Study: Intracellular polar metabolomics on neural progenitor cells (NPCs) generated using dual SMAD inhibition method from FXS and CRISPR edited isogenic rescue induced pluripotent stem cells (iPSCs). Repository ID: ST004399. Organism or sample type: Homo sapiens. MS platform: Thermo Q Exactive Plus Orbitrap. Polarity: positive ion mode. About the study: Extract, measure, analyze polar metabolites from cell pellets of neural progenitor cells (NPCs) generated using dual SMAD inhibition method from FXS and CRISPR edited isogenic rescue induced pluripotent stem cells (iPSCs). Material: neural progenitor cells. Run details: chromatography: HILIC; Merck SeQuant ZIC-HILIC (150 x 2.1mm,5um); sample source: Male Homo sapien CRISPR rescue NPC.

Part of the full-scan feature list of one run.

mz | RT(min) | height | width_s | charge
428.275 | 7.89 | 1.4e5 | 23 | -
253.147 | 7.89 | 1.2e5 | 26 | -
268.118 | 7.89 | 1.1e5 | 30 | -
297.111 | 7.89 | 1.0e5 | 11 | -
157.074 | 7.89 | 9.1e4 | 16 | -
149.107 | 7.89 | 7.2e4 | 21 | -
126.066 | 7.89 | 7.0e4 | 26 | -
134.071 | 7.89 | 5.9e4 | 11 | -
259.190 | 7.89 | 5.1e4 | 13 | -
190.134 | 7.91 | 5.7e4 | 9 | -
139.086 | 7.94 | 4.3e5 | 31 | -
184.097 | 7.94 | 2.7e5 | 17 | -
220.108 | 7.94 | 2.1e5 | 19 | -
166.134 | 7.94 | 2.0e5 | 63 | -
175.144 | 7.94 | 1.5e5 | 26 | -
159.091 | 7.94 | 1.5e5 | 23 | -
180.102 | 7.94 | 1.5e5 | 46 | -
143.118 | 7.94 | 1.2e5 | 21 | -
416.373 | 7.94 | 1.2e5 | 26 | -
198.076 | 7.94 | 1.2e5 | 24 | -
93.045 | 7.94 | 1.2e5 | 23 | -
128.126 | 7.94 | 1.1e5 | 14 | -
148.087 | 7.94 | 1.1e5 | 54 | -
185.165 | 7.94 | 9.6e4 | 26 | -
233.092 | 7.94 | 8.0e4 | 9 | -
163.144 | 7.94 | 8.0e4 | 19 | -
237.196 | 7.94 | 7.1e4 | 13 | -
220.133 | 7.94 | 7.0e4 | 19 | -
70.066 | 7.96 | 3.5e5 | 20 | -
179.118 | 7.96 | 3.3e5 | 31 | -
166.086 | 7.96 | 2.9e5 | 19 | -
202.097 | 7.96 | 1.9e5 | 16 | -
175.086 | 7.96 | 1.5e5 | 24 | -
236.139 | 7.96 | 1.3e5 | 34 | -
174.102 | 7.96 | 1.3e5 | 29 | -
115.050 | 7.96 | 1.2e5 | 13 | -
189.160 | 7.96 | 1.1e5 | 29 | -
213.142 | 7.96 | 1.1e5 | 27 | -
142.106 | 7.96 | 9.7e4 | 51 | -
332.331 | 7.96 | 8.0e4 | 23 | -
237.123 | 7.96 | 7.1e4 | 9 | -
147.055 | 7.96 | 6.6e4 | 11 | -
170.129 | 7.99 | 3.9e5 | 30 | -
89.108 | 7.99 | 2.8e5 | 60 | -
222.123 | 7.99 | 1.7e5 | 29 | -
339.373 | 7.99 | 1.1e5 | 57 | -
128.090 | 7.99 | 1.1e5 | 64 | -
200.139 | 7.99 | 1.1e5 | 26 | -
112.112 | 7.99 | 1.0e5 | 46 | -
230.102 | 7.99 | 9.6e4 | 50 | -
147.149 | 7.99 | 8.0e4 | 26 | -
120.081 | 7.99 | 7.8e4 | 84 | -
72.045 | 7.99 | 7.7e4 | 62 | -
196.144 | 7.99 | 7.4e4 | 20 | -
157.170 | 7.99 | 7.4e4 | 19 | -
150.055 | 7.99 | 7.0e4 | 10 | -
154.058 | 8.01 | 1.5e5 | 11 | -
280.091 | 8.01 | 1.3e5 | 14 | -
194.077 | 8.01 | 1.2e5 | 7 | -
152.082 | 8.01 | 7.9e4 | 21 | -
163.112 | 8.01 | 6.5e4 | 17 | -
203.052 | 8.03 | 2.8e5 | 10 | -
152.022 | 8.03 | 2.0e5 | 10 | -
190.097 | 8.03 | 1.7e5 | 41 | -
135.092 | 8.03 | 1.7e5 | 29 | -
247.106 | 8.03 | 1.7e5 | 27 | -
212.212 | 8.03 | 1.7e5 | 70 | -
178.105 | 8.03 | 1.3e5 | 23 | -
103.123 | 8.03 | 1.0e5 | 26 | -
224.139 | 8.03 | 6.8e4 | 19 | -
197.128 | 8.06 | 3.7e5 | 29 | -
158.129 | 8.06 | 3.1e5 | 61 | -
170.032 | 8.06 | 2.5e5 | 13 | -
223.165 | 8.06 | 2.0e5 | 80 | -
196.116 | 8.06 | 1.9e5 | 41 | -
165.051 | 8.06 | 1.6e5 | 14 | -
168.113 | 8.06 | 1.5e5 | 58 | -
136.048 | 8.06 | 1.5e5 | 14 | -
239.160 | 8.06 | 1.4e5 | 78 | -
140.002 | 8.06 | 1.1e5 | 11 | -
178.071 | 8.08 | 2.7e5 | 13 | -
154.086 | 8.08 | 2.5e5 | 27 | -
261.126 | 8.08 | 1.7e5 | 16 | -
119.086 | 8.08 | 1.1e5 | 71 | -
181.028 | 8.08 | 1.1e5 | 9 | -
348.070 | 8.13 | 2.7e5 | 17 | -
335.094 | 8.13 | 2.5e5 | 28 | -
141.121 | 8.13 | 2.3e5 | 30 | -
340.153 | 8.13 | 1.8e5 | 9 | -
249.144 | 8.13 | 1.6e5 | 40 | -
160.181 | 8.13 | 1.3e5 | 58 | -
343.164 | 8.13 | 1.2e5 | 10 | -
296.065 | 8.13 | 1.1e5 | 16 | -
82.014 | 8.13 | 1.0e5 | 19 | -
178.097 | 8.13 | 8.8e4 | 26 | -
130.134 | 8.13 | 7.3e4 | 9 | -
193.097 | 8.15 | 4.4e5 | 51 | -
218.128 | 8.15 | 2.1e5 | 30 | -
130.034 | 8.15 | 1.3e5 | 18 | -
359.091 | 8.15 | 1.2e5 | 10 | -
156.149 | 8.15 | 1.2e5 | 67 | -
172.144 | 8.15 | 9.6e4 | 14 | -
238.176 | 8.15 | 7.8e4 | 9 | -
191.186 | 8.18 | 3.0e5 | 48 | -
235.080 | 8.18 | 2.4e5 | 18 | -
226.049 | 8.18 | 2.2e5 | 18 | -
337.096 | 8.18 | 1.9e5 | 18 | -
315.127 | 8.18 | 1.8e5 | 16 | -
144.102 | 8.18 | 1.8e5 | 33 | -
129.139 | 8.18 | 1.7e5 | 44 | -
149.128 | 8.18 | 1.5e5 | 104 | -
182.092 | 8.18 | 1.2e5 | 27 | -
445.164 | 8.18 | 1.2e5 | 11 | -
232.040 | 8.18 | 1.1e5 | 19 | -
298.197 | 8.18 | 7.3e4 | 9 | -
153.066 | 8.20 | 4.4e5 | 21 | -
229.118 | 8.20 | 3.2e5 | 20 | -
542.068 | 8.20 | 3.0e5 | 14 | -
130.002 | 8.20 | 2.6e5 | 13 | -
358.218 | 8.20 | 2.2e5 | 41 | -
317.103 | 8.20 | 2.1e5 | 14 | -
147.019 | 8.20 | 2.1e5 | 14 | -
118.134 | 8.20 | 1.6e5 | 46 | -
188.139 | 8.20 | 1.3e5 | 50 | -
73.790 | 8.20 | 1.1e5 | 10 | -
231.181 | 8.20 | 1.1e5 | 51 | -
158.165 | 8.20 | 1.1e5 | 54 | -
282.202 | 8.20 | 9.8e4 | 11 | -
203.223 | 8.20 | 9.1e4 | 30 | -
176.139 | 8.20 | 8.7e4 | 24 | -
255.097 | 8.22 | 4.7e5 | 21 | -
686.097 | 8.22 | 4.0e5 | 13 | 1
126.022 | 8.22 | 3.6e5 | 14 | -
79.042 | 8.22 | 3.3e5 | 16 | -
183.079 | 8.22 | 2.8e5 | 17 | -
140.070 | 8.22 | 1.9e5 | 40 | -
477.161 | 8.22 | 1.8e5 | 10 | -
252.048 | 8.22 | 1.7e5 | 26 | -
156.065 | 8.22 | 1.6e5 | 18 | -
112.076 | 8.22 | 1.5e5 | 23 | -
353.074 | 8.22 | 1.3e5 | 16 | -
95.013 | 8.22 | 1.2e5 | 8 | -
227.102 | 8.22 | 1.2e5 | 28 | -
461.183 | 8.22 | 1.1e5 | 13 | -
129.055 | 8.22 | 1.0e5 | 18 | -
112.039 | 8.25 | 3.3e5 | 10 | -
73.790 | 8.25 | 1.7e5 | 9 | -
358.164 | 8.25 | 1.2e5 | 14 | -
304.186 | 8.25 | 6.2e4 | 9 | -
85.029 | 8.27 | 4.1e5 | 14 | -
331.092 | 8.27 | 3.7e5 | 16 | -
107.061 | 8.27 | 3.2e5 | 31 | -
210.072 | 8.27 | 2.8e5 | 16 | -
85.042 | 8.27 | 2.2e5 | 13 | -
105.045 | 8.27 | 1.5e5 | 40 | -
152.051 | 8.27 | 1.3e5 | 10 | -
161.128 | 8.27 | 1.3e5 | 77 | -
278.065 | 8.27 | 1.2e5 | 13 | -
82.066 | 8.27 | 1.2e5 | 41 | -
85.052 | 8.27 | 1.0e5 | 9 | -
147.058 | 8.29 | 3.6e5 | 10 | -
130.063 | 8.29 | 3.4e5 | 10 | -
130.035 | 8.29 | 3.3e5 | 8 | -
147.093 | 8.29 | 2.9e5 | 10 | -
142.134 | 8.29 | 2.8e5 | 58 | -
156.991 | 8.29 | 1.0e5 | 31 | -
181.097 | 8.32 | 4.1e5 | 50 | -
225.087 | 8.32 | 3.8e5 | 21 | -
255.155 | 8.32 | 2.1e5 | 36 | -
238.118 | 8.32 | 2.0e5 | 27 | -
199.107 | 8.32 | 1.9e5 | 41 | -
140.068 | 8.32 | 1.7e5 | 31 | -
94.065 | 8.32 | 1.3e5 | 44 | -
207.076 | 8.32 | 1.2e5 | 16 | -
164.070 | 8.32 | 1.0e5 | 36 | -
527.139 | 8.32 | 8.6e4 | 7 | -
158.040 | 8.32 | 8.2e4 | 16 | -
87.056 | 8.34 | 3.3e5 | 11 | -
208.108 | 8.34 | 2.3e5 | 21 | -
243.097 | 8.34 | 1.5e5 | 11 | -
131.162 | 8.34 | 9.7e4 | 24 | -
163.112 | 8.34 | 8.6e4 | 9 | -
388.181 | 8.34 | 7.5e4 | 9 | -
264.191 | 8.36 | 3.3e5 | 57 | -
268.186 | 8.36 | 2.1e5 | 46 | -
111.044 | 8.36 | 1.8e5 | 48 | -
236.072 | 8.36 | 1.4e5 | 23 | -
145.049 | 8.36 | 1.2e5 | 14 | -
116.034 | 8.36 | 9.6e4 | 10 | -
172.060 | 8.36 | 7.1e4 | 9 | -
202.107 | 8.36 | 5.9e4 | 11 | -
178.134 | 8.39 | 2.9e5 | 47 | -
360.149 | 8.39 | 2.5e5 | 13 | -
180.113 | 8.39 | 2.4e5 | 19 | -
210.123 | 8.39 | 2.1e5 | 68 | -
174.102 | 8.39 | 1.1e5 | 10 | -
252.191 | 8.39 | 1.1e5 | 54 | -
213.142 | 8.39 | 1.0e5 | 24 | -
232.040 | 8.39 | 9.8e4 | 19 | -
150.102 | 8.39 | 9.4e4 | 14 | -
